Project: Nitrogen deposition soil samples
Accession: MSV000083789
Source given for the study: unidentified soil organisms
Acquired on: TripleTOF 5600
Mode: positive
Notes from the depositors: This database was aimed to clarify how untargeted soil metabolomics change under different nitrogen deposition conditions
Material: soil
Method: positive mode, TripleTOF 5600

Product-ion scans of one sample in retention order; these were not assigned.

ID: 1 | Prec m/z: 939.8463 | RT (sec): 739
        MZ          I
=====================
   384.324         24
   401.330          4
   401.354         17
   665.588        100
   683.612         23
   921.812         30
$$$$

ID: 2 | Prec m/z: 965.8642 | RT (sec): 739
        MZ          I
=====================
   384.323         26
   384.341          4
   386.333          4
   399.345          8
   401.341         17
   403.364          8
   645.615         12
   646.620         36
   646.648         11
   647.627         20
   647.638         17
   665.567         22
   665.603        100
   667.630          5
   683.611         21
   723.592          8
   947.821          9
   947.866         23
   947.932         12
   961.822         57
   961.847         20
$$$$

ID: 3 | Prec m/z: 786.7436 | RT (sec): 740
        MZ          I
=====================
    74.099          8
    86.100          7
   102.128        100
   122.096          3
   385.339         11
   386.337         11
   509.485         39
   665.661         10
   667.596         15
   669.612         30
   669.633         59
   681.633         20
   685.636         30
   686.626         15
   687.581          5
   701.602          5
   701.621         10
   751.691         31
   768.701          5
$$$$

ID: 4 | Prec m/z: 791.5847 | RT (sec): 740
        MZ          I
=====================
   106.089          4
   122.096          9
   283.023          3
   384.336          8
   401.344          8
   666.597         50
   702.628         26
   723.550         14
   723.575         33
   723.605        100
   723.640         14
   723.663          7
$$$$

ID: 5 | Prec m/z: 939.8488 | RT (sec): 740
        MZ          I
=====================
   384.326         21
   401.348         26
   639.553          4
   639.605          3
   665.597        100
   683.603          8
   683.645          9
   921.842         25
   939.844         83
$$$$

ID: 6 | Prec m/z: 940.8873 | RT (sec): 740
        MZ          I
=====================
   105.069          2
   358.311          7
   384.308          6
   384.330         25
   385.328         15
   386.352          6
   401.356         22
   402.341          5
   402.355          5
   402.367          4
   639.580         45
   640.572          7
   665.600         42
   665.655          4
   666.600        100
   667.608         31
   683.590          3
   683.617          3
   684.607          6
   922.825         18
   923.850         44
   923.898          7
$$$$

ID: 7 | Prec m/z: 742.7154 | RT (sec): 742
        MZ          I
=====================
    74.099         46
   100.111          1
   105.070          6
   382.396         13
   383.393          6
   384.332         17
   384.346          3
   386.344         47
   386.374          5
   401.339         19
   403.366         11
   643.595          7
   646.628          7
   647.626         15
   647.647          7
   665.584         14
   665.644         20
   669.622         22
   669.639          5
   669.662          8
   683.604         24
   683.650         32
   742.722        100
$$$$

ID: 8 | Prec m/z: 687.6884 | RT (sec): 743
        MZ          I
=====================
   105.070          7
   386.340         32
   387.345         71
   388.344          2
   403.369          6
   404.370         24
   669.622         10
   670.630        100
$$$$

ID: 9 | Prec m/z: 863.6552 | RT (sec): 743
        MZ          I
=====================
   116.971         11
   195.036        100
   384.330          8
   386.334         36
   386.357         30
   403.351         13
   669.637          7
   692.645          4
$$$$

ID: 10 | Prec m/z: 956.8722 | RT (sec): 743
        MZ          I
=====================
   384.326         13
   401.351         16
   639.569          5
   665.595         73
   683.605          9
   921.820         13
   939.839        100
$$$$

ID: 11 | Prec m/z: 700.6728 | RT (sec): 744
        MZ          I
=====================
   105.071          3
   131.086          2
   355.299          5
   358.310          2
   384.325         43
   386.341         15
   401.354         30
   403.369          5
   641.596          4
   664.588          5
   665.594        100
   669.631         14
   682.586          2
   683.607         25
$$$$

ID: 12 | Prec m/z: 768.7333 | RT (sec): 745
        MZ          I
=====================
    83.087          2
   100.113         13
   102.126          1
   105.072          5
   122.099          3
   386.343         59
   386.376          2
   395.160          2
   396.180          2
   403.362         15
   403.379          6
   509.486          3
   669.626         60
   669.659          7
   673.648          5
   708.621          4
   768.724        100
$$$$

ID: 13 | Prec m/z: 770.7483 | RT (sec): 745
        MZ          I
=====================
    86.096          3
   102.129        100
   122.096         11
   386.339          7
   404.376          6
   405.382          3
   670.618          8
   671.638          4
   671.650          6
   681.638         17
   752.699          6
   770.745         92
$$$$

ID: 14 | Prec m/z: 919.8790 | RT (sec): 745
        MZ          I
=====================
   100.113          2
   364.357          2
   381.382         13
   383.400          2
   619.609          3
   619.650          2
   645.625         71
   663.640         14
   708.607         15
   901.843          5
   901.871          8
   901.908          6
   919.867        100
$$$$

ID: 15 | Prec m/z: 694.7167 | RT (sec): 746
        MZ          I
=====================
   100.112          3
   366.362          2
   366.376          4
   383.401         30
   649.658        100
   676.672          5
   676.697          3
$$$$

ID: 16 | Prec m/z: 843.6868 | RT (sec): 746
        MZ          I
=====================
   116.969          3
   195.034         29
   366.367          4
   383.400         13
   649.657        100
   693.608          5
   723.599         35
   724.609          7
$$$$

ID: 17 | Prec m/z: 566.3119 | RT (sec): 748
        MZ          I
=====================
   133.064          5
   145.062         15
   149.093         10
   163.073         32
   195.040         53
   282.282         21
   325.132         15
   566.311        100
$$$$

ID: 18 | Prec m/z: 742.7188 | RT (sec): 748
        MZ          I
=====================
    74.097         37
   364.350         10
   382.382         17
   383.408         21
   384.341          3
   386.343         10
   403.373          4
   414.376          7
   647.622         40
   647.645         20
   665.589         36
   665.609         11
   669.655         18
   683.614         80
   708.567          5
   708.597        100
   708.662         19
   742.714         81
$$$$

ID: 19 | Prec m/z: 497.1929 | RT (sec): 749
        MZ          I
=====================
   383.124          3
   440.154         15
   497.190        100
$$$$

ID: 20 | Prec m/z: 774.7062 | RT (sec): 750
        MZ          I
=====================
    74.098         40
    90.094          2
   384.330         25
   401.354         16
   401.373          4
   429.397          5
   665.557          5
   665.600        100
   665.639          8
   667.587          3
   667.610          4
   683.597          9
   683.624         11
   685.607          8
   693.607          5
   693.632          9
   701.618         59
   701.647          3
   711.640          5
   729.648         16
   774.697         91
$$$$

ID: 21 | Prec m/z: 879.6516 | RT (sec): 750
        MZ          I
=====================
   116.970          5
   195.037        100
   384.332         10
   386.349          7
   621.462          6
   667.611         11
   667.633         10
   685.610         19
   751.548          3
   811.470          7
   879.641         33
   879.664         15
$$$$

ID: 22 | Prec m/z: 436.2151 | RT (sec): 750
        MZ          I
=====================
    43.019          2
    46.070         36
    80.051         19
    85.104          9
    87.045         64
   107.051         23
   119.051         14
   121.066          4
   123.085          4
   133.064         28
   147.081          6
   149.025         62
   163.079         57
   213.089          5
   251.101          5
   269.111         42
   289.135         16
   295.142         33
   436.213        100
$$$$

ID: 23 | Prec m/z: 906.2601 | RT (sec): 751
        MZ          I
=====================
    73.049          1
   147.065          3
   207.033          4
   221.085         10
   267.001          4
   281.052         12
   295.103          3
   326.970          1
   341.019         16
   355.070         32
   369.126          1
   400.987          3
   415.038          4
   429.088         43
   503.104          3
   577.137          1
   651.142          1
   723.595          1
   724.605          3
   889.227          2
   906.258        100
$$$$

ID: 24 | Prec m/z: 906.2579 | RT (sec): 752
        MZ          I
=====================
    73.048          1
   147.066          3
   207.032          4
   221.084         11
   267.000          3
   281.050         12
   295.104          3
   341.019         18
   355.070         36
   369.123          1
   400.986          2
   415.035          3
   429.088         43
   489.064          1
   503.105          3
   724.614          1
   889.234          2
   906.258        100
$$$$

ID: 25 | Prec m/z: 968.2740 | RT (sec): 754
        MZ          I
=====================
    80.050         55
   105.076          2
   355.303          5
   358.309          3
   384.317         18
   385.331         10
   386.342         32
   387.350          6
   401.349         20
   402.354          8
   403.365         16
   403.394          8
   404.359          6
   404.382          2
   647.516          5
   665.595         15
   665.608          9
   666.600         28
   666.632          4
   667.609        100
   668.587          7
   668.611         69
   949.846         16
   950.862         25
   951.881          3
   968.287          7
$$$$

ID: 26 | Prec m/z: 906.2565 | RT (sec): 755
        MZ          I
=====================
    73.048          1
   147.064          2
   207.034          3
   221.084         10
   266.999          5
   281.050         13
   295.102          3
   326.969          2
   341.015         19
   355.070         38
   400.984          3
   415.026          1
   415.042          3
   429.089         47
   489.054          1
   503.100          2
   503.120          1
   651.134          2
   724.589          2
   724.613          2
   889.242          2
   906.258        100
$$$$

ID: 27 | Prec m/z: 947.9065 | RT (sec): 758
        MZ          I
=====================
   100.114          1
   381.384         10
   383.401          3
   629.636          2
   645.628         12
   647.642         59
   663.635          4
   708.612          1
   929.902         17
   947.908        100
$$$$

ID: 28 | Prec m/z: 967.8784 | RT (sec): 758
        MZ          I
=====================
   384.326         13
   386.342         16
   401.351         16
   403.366         13
   665.601          3
   667.610        100
   949.855         17
   967.874         84
$$$$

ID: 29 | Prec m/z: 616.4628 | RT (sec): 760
        MZ          I
=====================
    85.099         12
    89.060         15
   133.084         27
   177.118          4
   571.416          8
   599.443        100
   616.468         58
$$$$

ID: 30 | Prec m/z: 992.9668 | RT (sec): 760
        MZ          I
=====================
   364.353          3
   381.385          5
   383.399          9
   621.442          3
   645.632          8
   646.620          2
   647.643         99
   929.874         11
   929.912          7
   929.960          6
   947.869         28
   947.904        100
   947.966         18
$$$$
